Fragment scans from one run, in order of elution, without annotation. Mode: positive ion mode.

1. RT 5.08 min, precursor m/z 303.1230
big peaks (>33%): 303.120
small peaks (<8%): 105.039	164.151	177.167	197.009	197.150	197.197	205.072	212.928	218.072	224.851	234.088	243.161	249.210	251.078	263.168	264.870	267.152	269.089	278.338	280.078	282.031	282.989	285.103	285.240	301.141

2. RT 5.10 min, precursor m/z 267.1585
big peaks (>33%): 113.088	123.120	149.133	159.121	165.125	166.042	167.116	168.109	174.138	183.107	191.111	205.201	211.103	212.029	221.141	224.083	232.967	249.181	265.104
mid-size peaks (8-33%): 165.088	250.142	251.194	264.862

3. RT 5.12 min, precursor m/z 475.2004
big peaks (>33%): 163.076
mid-size peaks (8-33%): 133.087	149.028	149.060	150.044	193.092	194.039	194.095	222.121	234.076	261.110	262.090	263.119	271.214	275.119	295.116	296.121	327.236	355.178	359.057	399.133	417.226	456.210	473.239	475.201
small peaks (<8%): 105.035	185.102	267.165

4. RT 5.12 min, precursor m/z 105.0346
big peaks (>33%): 105.032

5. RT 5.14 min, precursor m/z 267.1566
big peaks (>33%): 267.156
mid-size peaks (8-33%): 231.211
small peaks (<8%): 127.062	131.168	145.096	162.033	164.110	179.104	180.112	205.167	224.162	227.105	229.183	231.175	241.294	247.172	247.198	248.140	249.137

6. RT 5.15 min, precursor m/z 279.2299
big peaks (>33%): 277.213	279.228
mid-size peaks (8-33%): 117.061	121.107	123.119	127.120	150.023	151.150	163.100	163.136	165.093	179.119	191.078	203.073	219.207	233.183	240.159	274.193
small peaks (<8%): 243.305

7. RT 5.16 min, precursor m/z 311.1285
big peaks (>33%): 142.939	309.196	311.126
mid-size peaks (8-33%): 113.096	119.087	122.096	149.055	160.955	173.117	175.101	175.122	179.136	181.072	189.115	212.178	215.090	218.966	231.175	247.211	257.147	263.151	275.202	277.219	292.198	293.189	295.223	309.095	309.177

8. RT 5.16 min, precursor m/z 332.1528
big peaks (>33%): 149.061
mid-size peaks (8-33%): 97.095	151.064	207.059	277.101	312.235
small peaks (<8%): 104.061	105.028	131.071	133.080	148.997	158.100	179.149	199.104	226.164	251.215	260.226	263.081	265.092	289.715	294.161	295.073	296.171

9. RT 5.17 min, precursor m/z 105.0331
big peaks (>33%): 105.033
mid-size peaks (8-33%): 105.053	105.074

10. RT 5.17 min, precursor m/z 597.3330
big peaks (>33%): 227.121	283.148	311.125	337.108	338.121	437.186	595.323	595.355	597.325
mid-size peaks (8-33%): 115.070	119.055	125.139	127.116	163.083	181.116	314.136	335.233	363.205	379.215	387.220	389.147	389.173	393.211	543.222	565.269	580.319	594.358	595.221

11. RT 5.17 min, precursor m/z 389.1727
big peaks (>33%): 149.062	190.943	341.134	359.148
mid-size peaks (8-33%): 91.051	115.086	123.106	125.136	153.087	163.032	163.077	172.941	177.022	201.148	207.059	211.135	211.164	221.104	259.044	277.039	315.111	335.298	342.131	342.160	345.161	355.284	369.135	377.125

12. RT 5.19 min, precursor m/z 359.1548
big peaks (>33%): 163.074
mid-size peaks (8-33%): 105.024	105.070	121.029	149.036	156.992	164.080	171.093	179.070	228.986	306.223	357.213
small peaks (<8%): 137.095	137.136	163.113	180.072	191.111	208.048	227.100	229.126	243.097	249.209	277.220	323.223	323.267	324.218	343.155	357.150

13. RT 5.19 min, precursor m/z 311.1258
big peaks (>33%): 277.208	295.230	311.129
mid-size peaks (8-33%): 99.047	105.029	123.122	142.937	169.086	169.124	182.046	183.117	259.205	275.202	292.184	293.213	294.186	309.196
small peaks (<8%): 137.053	153.085	159.125	210.137	215.174	217.196	247.196	255.094	255.120	294.150	309.169

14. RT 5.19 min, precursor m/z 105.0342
big peaks (>33%): 105.036
mid-size peaks (8-33%): 105.078

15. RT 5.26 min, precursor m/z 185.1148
big peaks (>33%): 185.114
mid-size peaks (8-33%): 112.946	127.078
small peaks (<8%): 138.068	161.993

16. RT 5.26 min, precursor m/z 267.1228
big peaks (>33%): 163.117	221.133	249.132	249.194	265.038	265.143	265.184	265.263
mid-size peaks (8-33%): 111.131	183.116

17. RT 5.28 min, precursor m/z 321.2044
big peaks (>33%): 321.208
mid-size peaks (8-33%): 172.930	181.123	217.077	261.103	261.162	279.155	319.135
small peaks (<8%): 135.068	177.076	187.062	191.095	197.083	197.124	222.156	230.144	247.135	260.124	261.191	263.138	264.069	271.151	277.233	301.039	301.181	304.224	319.179	319.206

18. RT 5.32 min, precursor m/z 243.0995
big peaks (>33%): 149.129	155.066	167.113	189.169	197.012	200.203	207.161	225.143	225.189

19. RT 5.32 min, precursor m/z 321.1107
big peaks (>33%): 321.112
mid-size peaks (8-33%): 85.070	107.082	108.039	160.971	191.090	203.036	232.165	243.107	247.130	267.225	274.106	286.187	319.191	319.281
small peaks (<8%): 263.122	319.123

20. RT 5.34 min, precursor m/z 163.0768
big peaks (>33%): 105.033	163.075

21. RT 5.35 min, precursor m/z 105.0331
big peaks (>33%): 105.035
mid-size peaks (8-33%): 104.956	105.008	105.055

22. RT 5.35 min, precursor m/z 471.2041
big peaks (>33%): 233.083	261.113
mid-size peaks (8-33%): 163.072	262.108	469.295
small peaks (<8%): 83.050	117.099	123.082	169.126	173.083	177.131	181.094	185.109	186.085	209.194	221.115	234.071	261.066	263.130	269.196	296.174	299.229	338.097	377.243	382.290	391.188	423.348	453.296

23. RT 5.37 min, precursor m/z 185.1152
big peaks (>33%): 185.112
mid-size peaks (8-33%): 129.097	131.963	149.091	159.965	161.099	165.145

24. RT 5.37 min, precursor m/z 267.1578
big peaks (>33%): 98.865	121.104	163.113	165.127	167.103	171.090	183.114	191.102	215.021	217.073	236.018	249.149
mid-size peaks (8-33%): 142.116	221.061	243.049	265.215

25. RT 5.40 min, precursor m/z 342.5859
big peaks (>33%): 105.034	149.059	163.077	283.027
mid-size peaks (8-33%): 150.065	182.972	238.998	284.028
small peaks (<8%): 106.038	116.955	125.082	127.110	143.107	153.128	163.051	164.076	173.082	194.975	207.139	212.969	215.130	220.977	227.129	257.007	266.020	281.022	316.985	340.101

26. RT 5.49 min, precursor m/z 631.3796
big peaks (>33%): 149.060	315.123	337.097
mid-size peaks (8-33%): 105.011	150.064	279.236	281.216	281.252	299.252	300.241	315.175	317.144	317.212	319.194	338.111	611.346
small peaks (<8%): 111.110	161.989	171.095	197.122	209.188	227.131	279.218	317.099	321.121	321.196	381.119	441.236

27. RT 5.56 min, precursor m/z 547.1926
big peaks (>33%): 337.105
mid-size peaks (8-33%): 233.080	338.105
small peaks (<8%): 234.076	261.120	337.239	339.107	545.303

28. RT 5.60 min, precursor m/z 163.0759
big peaks (>33%): 163.078
mid-size peaks (8-33%): 105.029	107.071
small peaks (<8%): 101.078	121.030

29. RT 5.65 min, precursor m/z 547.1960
big peaks (>33%): 337.103
mid-size peaks (8-33%): 233.079	337.051	338.112	545.178	545.374
small peaks (<8%): 133.097	150.102	201.154	204.175	213.111	231.129	234.076	249.188	254.150	296.100	313.141	319.212	321.206	333.126	337.024	337.168	337.234	339.097	339.120	545.113	545.270	545.320

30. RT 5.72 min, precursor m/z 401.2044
big peaks (>33%): 401.207
mid-size peaks (8-33%): 345.138
small peaks (<8%): 101.025	105.039	109.066	149.054	161.041	163.079	173.084	179.001	205.087	225.138	227.131	229.097	239.133	241.111	267.052	271.055	271.080	274.054	289.092	307.276	335.175	345.110	393.806	399.076	399.214	399.303

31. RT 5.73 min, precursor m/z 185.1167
big peaks (>33%): 99.050	167.107	167.144	169.087
mid-size peaks (8-33%): 98.056

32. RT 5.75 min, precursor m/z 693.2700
big peaks (>33%): 351.120	365.135
mid-size peaks (8-33%): 352.125	366.146
small peaks (<8%): 138.063	139.081	159.125	163.061	217.114	235.066	243.118	279.161	298.240	320.166	337.109	347.171	351.048	351.215	367.141	367.177	379.243	380.182	381.119	381.226	385.158	398.239	478.283	691.422

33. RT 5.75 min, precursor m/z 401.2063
big peaks (>33%): 401.202
mid-size peaks (8-33%): 101.022	172.108	233.040	245.078	387.122	399.291
small peaks (<8%): 149.060	163.082	189.045	197.010	240.128	247.194	259.139	270.215	285.071	288.187	299.190	305.101	319.175	345.111	346.150	381.305	383.238	385.261	386.180	399.056	399.238

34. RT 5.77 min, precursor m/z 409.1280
big peaks (>33%): 409.123
mid-size peaks (8-33%): 161.089	213.145	230.095	257.042	295.237	311.253	360.259	371.240	407.137	407.241
small peaks (<8%): 149.132	157.103	171.102	179.067	183.114	227.165	233.068	249.148	269.173	277.152	277.226	285.108	390.299	390.420	391.206	391.244	407.284

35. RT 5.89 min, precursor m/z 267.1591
big peaks (>33%): 267.158
mid-size peaks (8-33%): 87.081	127.075	135.086	250.204	251.173
small peaks (<8%): 109.102	156.989	185.152	193.035	193.129	197.157	205.189	223.164	233.197	249.150	251.202	265.152

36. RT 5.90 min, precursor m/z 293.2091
big peaks (>33%): 293.207
mid-size peaks (8-33%): 111.114	182.043	291.184
small peaks (<8%): 93.072	111.059	133.106	135.126	151.087	179.137	193.152	207.129	214.996	215.025	231.209	233.151	238.091	238.112	249.226	252.995	253.129	259.189	265.264	275.184	277.176	277.220	291.142

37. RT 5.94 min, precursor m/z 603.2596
big peaks (>33%): 261.110	365.134
mid-size peaks (8-33%): 262.114	366.144
small peaks (<8%): 259.088	263.116	367.155

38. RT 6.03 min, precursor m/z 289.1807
big peaks (>33%): 289.179
mid-size peaks (8-33%): 107.089	287.143
small peaks (<8%): 107.058	127.112	129.074	152.057	167.080	167.110	219.190	220.064	237.175	245.177	246.133	254.224	259.111	285.070	287.179

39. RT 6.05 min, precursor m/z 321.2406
big peaks (>33%): 321.237
mid-size peaks (8-33%): 281.257	319.176	319.235
small peaks (<8%): 105.009	109.102	147.072	169.864	217.131	217.199	221.189	237.045	246.227	259.205	281.181	281.218	287.197	303.207	303.237	305.193	305.267	317.395	319.268

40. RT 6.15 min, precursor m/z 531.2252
big peaks (>33%): 163.076	362.127
mid-size peaks (8-33%): 105.034	133.087	177.116	363.132	399.106	503.137	504.140
small peaks (<8%): 121.065	149.058	160.994	164.080	165.093	168.105	175.100	179.003	199.127	221.141	247.212	293.105	301.107	319.054	381.105	400.115	503.056	505.131	521.144

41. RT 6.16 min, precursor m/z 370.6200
big peaks (>33%): 105.034	163.074
mid-size peaks (8-33%): 164.080	368.135
small peaks (<8%): 105.967	136.090	162.981	163.013	164.038	177.171	182.981	192.014	196.134	219.173	229.179	238.146	251.025	255.002	272.102	293.042	295.038	297.051	300.011	311.047	317.009	335.298	353.314	369.116

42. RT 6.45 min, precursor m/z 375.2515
big peaks (>33%): 375.247
small peaks (<8%): 83.084	105.034	117.081	119.054	125.132	133.086	163.035	171.128	177.094	183.105	195.104	195.122	207.044	225.076	249.109	261.145	277.087	311.281	319.198	323.184	333.198	333.249	335.169	341.209	344.139	371.206	373.110

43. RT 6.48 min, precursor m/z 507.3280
big peaks (>33%): 507.330
small peaks (<8%): 113.138	127.150	133.088	149.057	164.093	168.100	177.115	195.126	196.088	209.194	221.138	235.180	271.251	283.091	297.174	316.280	319.226	327.201	328.136	329.126	331.175	341.125	483.253	491.335	504.337	505.291	505.315

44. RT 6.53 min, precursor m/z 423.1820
big peaks (>33%): 239.148	421.353	423.182
mid-size peaks (8-33%): 89.057	113.130	133.103	177.114	180.991	272.115	421.208	421.254	421.306
small peaks (<8%): 85.098	97.086	107.066	109.102	149.100	149.135	195.119	205.165	208.112	239.113	241.159	256.259	287.156	301.103	309.108	368.147

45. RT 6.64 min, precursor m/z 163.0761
big peaks (>33%): 105.035	163.073
mid-size peaks (8-33%): 106.039
small peaks (<8%): 94.029

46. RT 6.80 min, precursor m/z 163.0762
big peaks (>33%): 105.027	163.075

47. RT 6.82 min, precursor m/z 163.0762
big peaks (>33%): 105.033	163.078
mid-size peaks (8-33%): 106.036
small peaks (<8%): 91.049

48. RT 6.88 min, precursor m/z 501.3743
big peaks (>33%): 501.375
mid-size peaks (8-33%): 117.091
small peaks (<8%): 87.044	99.078	102.110	149.055	163.076	175.133	176.141	189.101	193.094	201.070	233.183	235.052	261.043	261.111	285.229	291.185	309.164	310.171	348.075	349.259	373.349	427.316	431.124	499.070	499.177	499.361

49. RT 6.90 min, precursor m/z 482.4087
big peaks (>33%): 283.176	465.374	482.403
mid-size peaks (8-33%): 105.033	133.092	151.096	153.099	177.116	195.128	209.005	211.107	225.165	240.158	283.128	285.184	294.081	315.225	326.013	327.281	405.194	421.248	429.336	439.300	459.292	466.380	466.420	467.366	480.326

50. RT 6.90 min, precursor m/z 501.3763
big peaks (>33%): 501.377
small peaks (<8%): 117.089	167.138	175.131	193.093	197.112	199.133	201.166	204.142	211.139	213.111	259.092	261.105	262.107	275.089	275.159	289.195	295.095	303.133	309.149	426.284	457.257	463.299	467.275	498.292	499.170	499.357	499.802

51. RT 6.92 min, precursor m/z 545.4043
big peaks (>33%): 545.401
mid-size peaks (8-33%): 337.108
small peaks (<8%): 180.114	193.117	199.156	227.133	233.080	237.028	245.120	247.169	261.124	337.028	338.072	338.106	365.152	377.056	401.276	427.345	431.256	443.338	483.371	484.353	487.380	525.382	528.208	543.189	543.328	543.392

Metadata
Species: Homo sapiens
MS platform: maXis
Preparation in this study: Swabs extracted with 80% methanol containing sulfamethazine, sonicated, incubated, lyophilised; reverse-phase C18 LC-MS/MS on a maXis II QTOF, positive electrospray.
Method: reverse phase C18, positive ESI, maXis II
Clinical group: deceased
Treatment: decomposition of donor body outdoors
Extract: 80% methanol
Material: skin swab
Study: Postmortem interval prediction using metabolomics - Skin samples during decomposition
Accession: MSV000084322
